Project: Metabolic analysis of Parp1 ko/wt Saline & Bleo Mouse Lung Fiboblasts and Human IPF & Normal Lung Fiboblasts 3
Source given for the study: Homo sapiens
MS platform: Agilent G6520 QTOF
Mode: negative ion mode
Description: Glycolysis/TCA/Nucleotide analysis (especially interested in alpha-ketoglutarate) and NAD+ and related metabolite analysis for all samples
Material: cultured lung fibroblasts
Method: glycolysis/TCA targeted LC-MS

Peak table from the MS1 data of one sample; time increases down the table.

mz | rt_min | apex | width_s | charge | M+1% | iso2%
176.983 | 18.22 | 9.5e2 | 65 | - | - | -
248.046 | 18.22 | 6.6e2 | 12 | - | - | -
246.892 | 18.22 | 6.5e2 | 10 | - | - | -
156.989 | 18.23 | 1.3e3 | 49 | - | - | -
143.106 | 18.25 | 9.2e2 | 65 | - | - | -
223.019 | 18.25 | 7.3e2 | 19 | - | - | -
1010.021 | 18.25 | 7.1e2 | 150 | - | - | -
344.028 | 18.25 | 6.1e2 | 14 | - | - | -
194.045 | 18.25 | 6.0e2 | 10 | - | - | -
235.182 | 18.27 | 8.3e2 | 12 | - | - | -
785.979 | 18.28 | 1.4e3 | 11 | - | - | -
1042.040 | 18.28 | 1.4e3 | 196 | - | - | -
176.894 | 18.28 | 8.0e2 | 16 | - | - | -
234.921 | 18.28 | 7.4e2 | 14 | - | - | -
939.994 | 18.28 | 7.3e2 | 9 | - | - | -
156.941 | 18.28 | 6.5e2 | 12 | - | - | -
325.023 | 18.28 | 6.2e2 | 6 | - | - | -
991.288 | 18.28 | 5.9e2 | 13 | - | - | -
250.983 | 18.28 | 5.8e2 | 7 | - | - | -
272.882 | 18.30 | 7.3e2 | 20 | - | - | -
197.806 | 18.32 | 6.4e2 | 32 | - | - | -
633.124 | 18.33 | 1.5e3 | 13 | 1 | 30 | -
116.927 | 18.33 | 1.3e3 | 22 | - | - | -
129.091 | 18.33 | 6.8e2 | 35 | - | - | -
142.020 | 18.33 | 5.7e2 | 8 | - | - | -
229.011 | 18.35 | 1.6e3 | 36 | - | - | -
136.933 | 18.35 | 1.4e3 | 37 | - | - | -
137.891 | 18.35 | 7.7e2 | 13 | - | - | -
248.042 | 18.35 | 6.2e2 | 7 | - | - | -
153.867 | 18.35 | 5.9e2 | 10 | - | - | -
470.254 | 18.35 | 5.9e2 | 38 | - | - | -
601.319 | 18.37 | 9.8e2 | 17 | - | - | -
195.904 | 18.37 | 8.4e2 | 16 | - | - | -
587.303 | 18.37 | 6.2e2 | 16 | - | - | -
285.101 | 18.38 | 1.1e3 | 11 | - | - | -
174.830 | 18.38 | 7.4e2 | 25 | - | - | -
671.082 | 18.38 | 5.8e2 | 16 | - | - | -
272.087 | 18.38 | 5.6e2 | 14 | - | - | -
606.003 | 18.40 | 1.3e3 | 12 | - | - | -
176.841 | 18.40 | 8.3e2 | 28 | - | - | -
1080.010 | 18.42 | 6.8e2 | 71 | - | - | -
193.056 | 18.43 | 7.9e2 | 5 | - | - | -
192.903 | 18.43 | 5.8e2 | 35 | - | - | -
192.957 | 18.45 | 1.3e3 | 36 | - | - | -
344.034 | 18.45 | 6.7e2 | 8 | - | - | -
982.416 | 18.45 | 5.8e2 | 14 | - | - | -
114.927 | 18.45 | 5.6e2 | 8 | - | - | -
274.052 | 18.47 | 8.2e2 | 12 | - | - | -
299.002 | 18.47 | 7.3e2 | 14 | - | - | -
258.918 | 18.50 | 9.6e2 | 16 | - | - | -
261.059 | 18.52 | 1.5e3 | 15 | - | - | -
171.137 | 18.52 | 8.6e2 | 35 | - | - | -
176.044 | 18.52 | 8.0e2 | 45 | - | - | -
129.092 | 18.52 | 6.2e2 | 22 | - | - | -
281.246 | 18.53 | 9.3e2 | 8 | - | - | -
325.017 | 18.53 | 7.9e2 | 16 | - | - | -
982.322 | 18.53 | 7.5e2 | 8 | - | - | -
130.087 | 18.53 | 7.3e2 | 38 | - | - | -
234.923 | 18.53 | 6.9e2 | 9 | - | - | -
978.976 | 18.53 | 6.7e2 | 53 | - | - | -
1007.989 | 18.53 | 6.2e2 | 20 | - | - | -
693.970 | 18.53 | 5.8e2 | 26 | - | - | -
691.974 | 18.55 | 1.5e3 | 125 | - | - | -
285.097 | 18.55 | 1.0e3 | 20 | - | - | -
1031.013 | 18.57 | 1.4e3 | 32 | - | - | -
172.830 | 18.57 | 1.3e3 | 58 | - | - | -
330.915 | 18.57 | 6.8e2 | 12 | - | - | -
709.939 | 18.57 | 6.4e2 | 70 | - | - | -
263.050 | 18.58 | 7.1e2 | 9 | - | - | -
345.088 | 18.58 | 6.1e2 | 55 | - | - | -
495.112 | 18.60 | 1.1e3 | 16 | - | - | -
346.122 | 18.60 | 1.0e3 | 11 | - | - | -
479.135 | 18.60 | 5.8e2 | 12 | - | - | -
984.003 | 18.63 | 1.3e3 | 61 | - | - | -
958.237 | 18.63 | 7.9e2 | 19 | - | - | -
270.930 | 18.63 | 7.4e2 | 11 | - | - | -
257.818 | 18.63 | 5.9e2 | 39 | - | - | -
241.216 | 18.65 | 1.1e3 | 41 | - | - | -
152.938 | 18.65 | 8.1e2 | 38 | - | - | -
275.092 | 18.65 | 7.3e2 | 7 | - | - | -
180.835 | 18.67 | 7.5e2 | 12 | - | - | -
171.102 | 18.67 | 7.2e2 | 14 | - | - | -
968.000 | 18.68 | 1.1e3 | 302 | - | - | -
292.891 | 18.68 | 5.7e2 | 29 | - | - | -
317.095 | 18.70 | 6.4e2 | 11 | - | - | -
156.944 | 18.70 | 6.0e2 | 9 | - | - | -
258.922 | 18.73 | 9.6e2 | 26 | - | - | -
230.913 | 18.73 | 5.9e2 | 24 | - | - | -
325.015 | 18.75 | 8.8e2 | 14 | - | - | -
193.050 | 18.75 | 7.7e2 | 16 | - | - | -
234.919 | 18.75 | 7.3e2 | 11 | - | - | -
856.982 | 18.75 | 6.5e2 | 41 | - | - | -
115.076 | 18.77 | 7.7e2 | 37 | - | - | -
234.923 | 18.77 | 7.2e2 | 8 | - | - | -
235.178 | 18.77 | 7.2e2 | 19 | - | - | -
94.924 | 18.77 | 6.8e2 | 37 | - | - | -
180.838 | 18.77 | 6.6e2 | 58 | - | - | -
299.006 | 18.77 | 5.9e2 | 17 | - | - | -
170.832 | 18.78 | 1.6e3 | 65 | - | - | -
785.974 | 18.78 | 1.6e3 | 7 | - | - | -
229.013 | 18.78 | 1.2e3 | 14 | - | - | -
208.069 | 18.78 | 7.5e2 | 34 | - | - | -
303.082 | 18.78 | 6.0e2 | 13 | - | - | -
288.907 | 18.80 | 1.2e3 | 29 | - | - | -
209.933 | 18.80 | 7.7e2 | 32 | - | - | -
246.888 | 18.82 | 9.3e2 | 13 | - | - | -
233.924 | 18.82 | 8.6e2 | 47 | - | - | -
255.818 | 18.82 | 6.0e2 | 8 | - | - | -
168.836 | 18.85 | 1.3e3 | 56 | - | - | -
513.298 | 18.85 | 6.8e2 | 20 | - | - | -
285.099 | 18.87 | 1.1e3 | 56 | - | - | -
984.017 | 18.87 | 1.0e3 | 6 | - | - | -
171.138 | 18.87 | 7.8e2 | 19 | - | - | -
128.035 | 18.88 | 1.4e3 | 117 | - | - | -
248.044 | 18.90 | 9.0e2 | 30 | - | - | -
470.253 | 18.90 | 7.6e2 | 25 | - | - | -
325.019 | 18.90 | 7.6e2 | 30 | - | - | -
193.052 | 18.92 | 1.0e3 | 15 | - | - | -
176.043 | 18.92 | 9.8e2 | 22 | - | - | -
143.106 | 18.92 | 9.8e2 | 34 | - | - | -
235.176 | 18.93 | 6.6e2 | 9 | - | - | -
174.954 | 18.97 | 1.4e3 | 31 | - | - | -
192.900 | 18.97 | 7.4e2 | 21 | - | - | -
133.011 | 18.98 | 6.2e2 | 8 | - | - | -
177.037 | 18.98 | 5.7e2 | 5 | - | - | -
1005.981 | 19.00 | 7.3e2 | 18 | - | - | -
270.933 | 19.00 | 7.3e2 | 24 | - | - | -
433.295 | 19.02 | 5.9e2 | 32 | - | - | -
296.999 | 19.03 | 1.6e3 | 17 | - | - | -
168.911 | 19.03 | 1.0e3 | 36 | - | - | -
386.903 | 19.03 | 8.0e2 | 13 | - | - | -
246.891 | 19.05 | 1.0e3 | 22 | - | - | -
121.031 | 19.05 | 9.3e2 | 39 | - | - | -
168.914 | 19.05 | 7.6e2 | 8 | - | - | -
281.250 | 19.05 | 7.1e2 | 14 | - | - | -
307.079 | 19.05 | 5.7e2 | 13 | - | - | -
178.840 | 19.07 | 1.3e3 | 66 | - | - | -
174.951 | 19.07 | 1.3e3 | 9 | - | - | -
171.136 | 19.07 | 8.5e2 | 18 | - | - | -
325.014 | 19.07 | 6.8e2 | 8 | - | - | -
959.980 | 19.10 | 1.0e3 | 27 | - | - | -
177.038 | 19.10 | 6.5e2 | 9 | - | - | -
152.939 | 19.12 | 7.9e2 | 5 | - | - | -
1080.002 | 19.12 | 7.5e2 | 8 | - | - | -
909.055 | 19.12 | 7.2e2 | 86 | - | - | -
581.955 | 19.12 | 6.0e2 | 52 | - | - | -
250.979 | 19.12 | 6.0e2 | 18 | - | - | -
230.914 | 19.12 | 5.8e2 | 28 | - | - | -
116.968 | 19.13 | 1.2e3 | 72 | - | - | -
180.839 | 19.13 | 5.8e2 | 9 | - | - | -
156.990 | 19.15 | 1.6e3 | 56 | - | - | -
281.246 | 19.15 | 6.3e2 | 14 | - | - | -
309.952 | 19.17 | 7.4e2 | 5 | - | - | -
227.201 | 19.18 | 6.0e2 | 20 | - | - | -
150.943 | 19.20 | 6.2e2 | 15 | - | - | -
248.881 | 19.20 | 5.7e2 | 10 | - | - | -
984.018 | 19.22 | 9.7e2 | 7 | - | - | -
425.090 | 19.22 | 6.5e2 | 28 | - | - | -
301.011 | 19.23 | 1.5e3 | 10 | - | - | -
959.987 | 19.23 | 1.3e3 | 8 | - | - | -
192.956 | 19.23 | 1.2e3 | 41 | - | - | -
293.997 | 19.23 | 1.2e3 | 18 | - | - | -
192.903 | 19.23 | 7.1e2 | 42 | - | - | -
300.015 | 19.23 | 6.9e2 | 22 | - | - | -
223.019 | 19.23 | 6.5e2 | 10 | - | - | -
939.993 | 19.23 | 6.0e2 | 24 | - | - | -
87.008 | 19.25 | 1.3e3 | 20 | - | - | -
154.995 | 19.25 | 8.3e2 | 11 | - | - | -
228.974 | 19.27 | 1.4e3 | 10 | - | - | -
742.065 | 19.27 | 1.3e3 | 16 | 1 | 26 | -
87.011 | 19.27 | 1.2e3 | 9 | - | - | -
134.035 | 19.28 | 1.5e3 | 19 | - | - | -
241.215 | 19.28 | 8.8e2 | 28 | - | - | -
308.924 | 19.28 | 7.3e2 | 10 | - | - | -
205.037 | 19.28 | 7.3e2 | 11 | - | - | -
213.002 | 19.28 | 6.1e2 | 10 | - | - | -
372.969 | 19.28 | 5.9e2 | 13 | - | - | -
293.992 | 19.30 | 1.2e3 | 23 | - | - | -
179.027 | 19.30 | 1.2e3 | 18 | - | - | -
171.133 | 19.30 | 1.0e3 | 10 | - | - | -
411.076 | 19.30 | 1.0e3 | 22 | - | - | -
302.908 | 19.30 | 9.3e2 | 18 | - | - | -
281.249 | 19.30 | 6.4e2 | 6 | - | - | -
168.913 | 19.30 | 6.3e2 | 7 | - | - | -
147.028 | 19.32 | 1.5e3 | 12 | - | - | -
235.183 | 19.32 | 6.6e2 | 8 | - | - | -
984.000 | 19.33 | 1.2e3 | 69 | - | - | -
284.267 | 19.33 | 9.9e2 | 73 | - | - | -
152.936 | 19.33 | 7.9e2 | 16 | - | - | -
121.029 | 19.35 | 8.2e2 | 11 | - | - | -
112.011 | 19.35 | 8.0e2 | 21 | - | - | -
234.996 | 19.35 | 6.4e2 | 15 | - | - | -
273.003 | 19.38 | 7.4e2 | 7 | - | - | -
150.940 | 19.38 | 5.8e2 | 25 | - | - | -
138.859 | 19.38 | 5.7e2 | 11 | - | - | -
152.046 | 19.38 | 5.6e2 | 24 | - | - | -
90.018 | 19.40 | 7.5e2 | 16 | - | - | -
206.965 | 19.40 | 6.5e2 | 15 | - | - | -
210.917 | 19.42 | 1.1e3 | 7 | - | - | -
130.087 | 19.42 | 8.3e2 | 64 | - | - | -
108.902 | 19.42 | 6.4e2 | 17 | - | - | -
616.980 | 19.43 | 1.4e3 | 17 | 1 | 28 | -
654.935 | 19.45 | 6.5e2 | 16 | - | - | -
121.034 | 19.47 | 6.7e2 | 16 | - | - | -
168.987 | 19.47 | 6.4e2 | 6 | - | - | -
402.994 | 19.48 | 1.1e3 | 10 | - | - | -
116.968 | 19.48 | 9.0e2 | 26 | - | - | -
129.091 | 19.48 | 7.4e2 | 44 | - | - | -
856.978 | 19.48 | 7.0e2 | 35 | - | - | -
261.060 | 19.50 | 1.1e3 | 8 | - | - | -
235.178 | 19.52 | 9.7e2 | 13 | - | - | -
94.980 | 19.52 | 8.9e2 | 16 | - | - | -
241.218 | 19.52 | 8.3e2 | 6 | - | - | -
685.200 | 19.55 | 9.1e2 | 21 | - | - | -
274.050 | 19.55 | 7.1e2 | 24 | - | - | -
308.976 | 19.57 | 6.6e2 | 12 | - | - | -
284.263 | 19.58 | 7.9e2 | 12 | - | - | -
110.898 | 19.58 | 6.8e2 | 25 | - | - | -
249.033 | 19.62 | 1.5e3 | 17 | - | - | -
168.990 | 19.62 | 1.1e3 | 11 | - | - | -
176.044 | 19.62 | 8.1e2 | 32 | - | - | -
174.826 | 19.62 | 7.8e2 | 8 | - | - | -
248.042 | 19.62 | 5.6e2 | 10 | - | - | -
208.068 | 19.62 | 5.6e2 | 13 | - | - | -
192.901 | 19.63 | 8.5e2 | 11 | - | - | -
755.982 | 19.63 | 8.3e2 | 35 | - | - | -
439.965 | 19.63 | 8.2e2 | 13 | - | - | -
261.055 | 19.65 | 8.6e2 | 5 | - | - | -
111.010 | 19.67 | 9.0e2 | 13 | - | - | -
194.905 | 19.67 | 7.4e2 | 21 | - | - | -
176.841 | 19.70 | 9.3e2 | 25 | - | - | -
129.021 | 19.72 | 7.0e2 | 6 | - | - | -
248.047 | 19.72 | 6.3e2 | 10 | - | - | -
257.819 | 19.72 | 6.0e2 | 34 | - | - | -
230.916 | 19.73 | 6.9e2 | 8 | - | - | -
116.971 | 19.75 | 9.7e2 | 18 | - | - | -
171.136 | 19.75 | 8.3e2 | 15 | - | - | -
330.912 | 19.75 | 7.9e2 | 7 | - | - | -
306.856 | 19.75 | 5.8e2 | 19 | - | - | -
168.835 | 19.77 | 1.6e3 | 31 | - | - | -
235.178 | 19.77 | 8.8e2 | 15 | - | - | -
112.896 | 19.77 | 6.7e2 | 17 | - | - | -
284.847 | 19.77 | 5.8e2 | 6 | - | - | -
241.217 | 19.80 | 1.2e3 | 7 | - | - | -
274.053 | 19.80 | 6.1e2 | 16 | - | - | -
305.022 | 19.82 | 7.8e2 | 24 | - | - | -
330.909 | 19.82 | 7.1e2 | 5 | - | - | -
248.884 | 19.83 | 8.4e2 | 26 | - | - | -
178.841 | 19.85 | 1.1e3 | 55 | - | - | -
116.968 | 19.85 | 8.8e2 | 16 | - | - | -
176.047 | 19.85 | 7.4e2 | 15 | - | - | -
132.936 | 19.87 | 1.6e3 | 156 | - | - | -
230.913 | 19.87 | 6.8e2 | 7 | - | - | -
192.956 | 19.88 | 1.5e3 | 21 | - | - | -
115.075 | 19.88 | 1.1e3 | 83 | - | - | -
223.021 | 19.88 | 7.4e2 | 22 | - | - | -
325.018 | 19.88 | 6.4e2 | 36 | - | - | -
306.854 | 19.90 | 6.6e2 | 39 | - | - | -
489.277 | 19.90 | 6.5e2 | 28 | - | - | -
581.953 | 19.92 | 6.1e2 | 39 | - | - | -
285.097 | 19.93 | 9.2e2 | 23 | - | - | -
193.050 | 19.93 | 8.1e2 | 11 | - | - | -
227.201 | 19.93 | 6.9e2 | 39 | - | - | -
116.071 | 19.93 | 6.8e2 | 13 | - | - | -
248.880 | 19.93 | 6.0e2 | 8 | - | - | -
261.057 | 19.95 | 1.4e3 | 73 | - | - | -
256.235 | 19.95 | 1.4e3 | 129 | - | - | -
176.842 | 19.95 | 7.6e2 | 14 | - | - | -
978.980 | 19.95 | 7.2e2 | 12 | - | - | -
514.878 | 19.95 | 6.7e2 | 10 | - | - | -
755.976 | 19.97 | 8.5e2 | 12 | - | - | -
121.031 | 19.97 | 8.1e2 | 67 | - | - | -
478.995 | 19.98 | 1.3e3 | 5 | - | - | -
270.930 | 19.98 | 1.0e3 | 11 | - | - | -
1080.008 | 19.98 | 7.7e2 | 49 | - | - | -
155.946 | 19.98 | 6.6e2 | 48 | - | - | -
521.936 | 20.00 | 8.5e2 | 15 | - | - | -
330.913 | 20.00 | 7.0e2 | 7 | - | - | -
424.973 | 20.00 | 6.3e2 | 17 | - | - | -
503.994 | 20.00 | 5.9e2 | 16 | - | - | -
448.002 | 20.02 | 1.6e3 | 17 | - | - | -
478.992 | 20.02 | 1.2e3 | 18 | - | - | -
539.903 | 20.02 | 8.7e2 | 12 | - | - | -
909.051 | 20.02 | 6.0e2 | 14 | - | - | -
499.952 | 20.03 | 1.2e3 | 16 | - | - | -
440.037 | 20.03 | 1.1e3 | 19 | - | - | -
346.052 | 20.03 | 8.4e2 | 13 | - | - | -
501.943 | 20.03 | 8.3e2 | 12 | - | - | -
424.977 | 20.03 | 7.5e2 | 9 | - | - | -
227.198 | 20.05 | 6.6e2 | 18 | - | - | -
168.912 | 20.07 | 1.1e3 | 42 | - | - | -
155.948 | 20.07 | 8.0e2 | 9 | - | - | -
489.278 | 20.07 | 6.7e2 | 54 | - | - | -
514.885 | 20.10 | 6.8e2 | 7 | - | - | -
312.906 | 20.12 | 6.7e2 | 24 | - | - | -
171.136 | 20.13 | 1.1e3 | 52 | - | - | -
219.560 | 20.13 | 7.2e2 | 9 | - | - | -
229.011 | 20.15 | 9.9e2 | 27 | - | - | -
274.052 | 20.15 | 9.2e2 | 34 | - | - | -
143.105 | 20.15 | 8.5e2 | 19 | - | - | -
94.980 | 20.18 | 8.7e2 | 71 | - | - | -
241.214 | 20.20 | 8.9e2 | 23 | - | - | -
248.038 | 20.20 | 6.4e2 | 7 | - | - | -
193.053 | 20.22 | 9.3e2 | 21 | - | - | -
192.956 | 20.23 | 1.4e3 | 17 | - | - | -
171.102 | 20.25 | 1.0e3 | 10 | - | - | -
284.844 | 20.27 | 6.1e2 | 18 | - | - | -
984.012 | 20.30 | 1.2e3 | 20 | - | - | -
325.018 | 20.30 | 8.4e2 | 9 | - | - | -
909.057 | 20.30 | 5.7e2 | 55 | - | - | -
487.283 | 20.32 | 1.2e3 | 81 | - | - | -
270.933 | 20.33 | 1.0e3 | 20 | - | - | -
92.927 | 20.33 | 9.1e2 | 14 | - | - | -
176.983 | 20.33 | 7.8e2 | 53 | - | - | -
208.070 | 20.33 | 7.2e2 | 21 | - | - | -
114.926 | 20.33 | 6.7e2 | 57 | - | - | -
959.985 | 20.37 | 1.5e3 | 57 | - | - | -
258.920 | 20.37 | 1.4e3 | 56 | - | - | -
176.044 | 20.37 | 1.2e3 | 37 | - | - | -
470.255 | 20.37 | 9.3e2 | 59 | - | - | -
270.881 | 20.37 | 6.3e2 | 9 | - | - | -
312.902 | 20.37 | 6.1e2 | 17 | - | - | -
288.907 | 20.38 | 1.2e3 | 36 | - | - | -
168.913 | 20.38 | 9.4e2 | 16 | - | - | -
174.827 | 20.38 | 8.2e2 | 38 | - | - | -
284.267 | 20.40 | 9.6e2 | 37 | - | - | -
233.924 | 20.40 | 8.0e2 | 31 | - | - | -
255.820 | 20.40 | 6.6e2 | 32 | - | - | -
176.838 | 20.40 | 5.9e2 | 7 | - | - | -
345.090 | 20.42 | 5.9e2 | 15 | - | - | -
246.889 | 20.43 | 1.4e3 | 109 | - | - | -
192.903 | 20.43 | 9.0e2 | 9 | - | - | -
406.954 | 20.45 | 1.1e3 | 18 | - | - | -
176.984 | 20.45 | 8.1e2 | 51 | - | - | -
306.859 | 20.47 | 6.8e2 | 12 | - | - | -
380.010 | 20.48 | 9.3e2 | 17 | - | - | -
116.968 | 20.48 | 7.3e2 | 11 | - | - | -
417.968 | 20.48 | 6.2e2 | 9 | - | - | -
996.285 | 20.50 | 9.8e2 | 14 | - | - | -
1063.020 | 20.50 | 9.7e2 | 94 | - | - | -
305.027 | 20.50 | 9.0e2 | 22 | - | - | -
856.979 | 20.50 | 8.2e2 | 58 | - | - | -
431.948 | 20.50 | 7.9e2 | 12 | - | - | -
581.955 | 20.50 | 6.7e2 | 39 | - | - | -
1008.007 | 20.52 | 6.6e2 | 9 | - | - | -
230.913 | 20.52 | 6.1e2 | 21 | - | - | -
882.020 | 20.52 | 5.9e2 | 16 | - | - | -
342.043 | 20.53 | 1.4e3 | 12 | - | - | -
233.921 | 20.53 | 8.1e2 | 10 | - | - | -
424.035 | 20.53 | 6.9e2 | 11 | - | - | -
172.061 | 20.53 | 6.5e2 | 13 | - | - | -
281.244 | 20.53 | 5.9e2 | 9 | - | - | -
270.932 | 20.55 | 1.1e3 | 9 | - | - | -
216.050 | 20.57 | 9.6e2 | 17 | - | - | -
155.944 | 20.57 | 8.0e2 | 8 | - | - | -
168.911 | 20.58 | 9.4e2 | 16 | - | - | -
398.951 | 20.58 | 8.4e2 | 11 | - | - | -
259.021 | 20.58 | 6.9e2 | 22 | - | - | -
716.938 | 20.58 | 6.2e2 | 14 | - | - | -
96.969 | 20.60 | 9.4e2 | 15 | - | - | -
130.087 | 20.60 | 5.6e2 | 16 | - | - | -
434.904 | 20.62 | 8.9e2 | 8 | - | - | -
248.041 | 20.62 | 7.6e2 | 31 | - | - | -
325.017 | 20.62 | 7.4e2 | 6 | - | - | -
454.915 | 20.62 | 5.9e2 | 13 | - | - | -
112.896 | 20.62 | 5.9e2 | 44 | - | - | -
452.872 | 20.63 | 8.5e2 | 17 | - | - | -
193.052 | 20.63 | 7.9e2 | 8 | - | - | -
299.003 | 20.65 | 8.4e2 | 12 | - | - | -
248.884 | 20.67 | 8.8e2 | 34 | - | - | -
1034.990 | 20.67 | 6.2e2 | 73 | - | - | -
193.049 | 20.68 | 7.9e2 | 6 | - | - | -
168.835 | 20.70 | 9.7e2 | 29 | - | - | -
229.010 | 20.72 | 8.3e2 | 16 | - | - | -
170.908 | 20.72 | 5.8e2 | 33 | - | - | -
168.836 | 20.75 | 7.7e2 | 11 | - | - | -
270.881 | 20.75 | 7.3e2 | 15 | - | - | -
208.071 | 20.75 | 5.7e2 | 19 | - | - | -
292.893 | 20.77 | 6.8e2 | 11 | - | - | -
287.909 | 20.77 | 6.4e2 | 23 | - | - | -
235.177 | 20.77 | 6.3e2 | 12 | - | - | -
332.915 | 20.78 | 6.4e2 | 8 | - | - | -
285.100 | 20.80 | 1.1e3 | 13 | - | - | -
284.268 | 20.80 | 9.4e2 | 11 | - | - | -
174.829 | 20.80 | 6.3e2 | 24 | - | - | -
443.016 | 20.82 | 1.6e3 | 14 | - | - | -
121.028 | 20.82 | 6.7e2 | 10 | - | - | -
270.932 | 20.83 | 1.1e3 | 18 | - | - | -
292.889 | 20.83 | 9.0e2 | 7 | - | - | -
325.013 | 20.85 | 7.9e2 | 16 | - | - | -
312.905 | 20.85 | 7.8e2 | 5 | - | - | -
136.887 | 20.85 | 7.1e2 | 32 | - | - | -
553.900 | 20.85 | 6.4e2 | 14 | - | - | -
257.817 | 20.85 | 6.3e2 | 34 | - | - | -
470.259 | 20.87 | 6.1e2 | 13 | - | - | -
463.992 | 20.87 | 6.0e2 | 16 | - | - | -
553.906 | 20.87 | 5.8e2 | 11 | - | - | -
517.941 | 20.87 | 5.7e2 | 12 | - | - | -
479.970 | 20.88 | 1.6e3 | 18 | - | - | -
996.288 | 20.88 | 7.6e2 | 12 | - | - | -
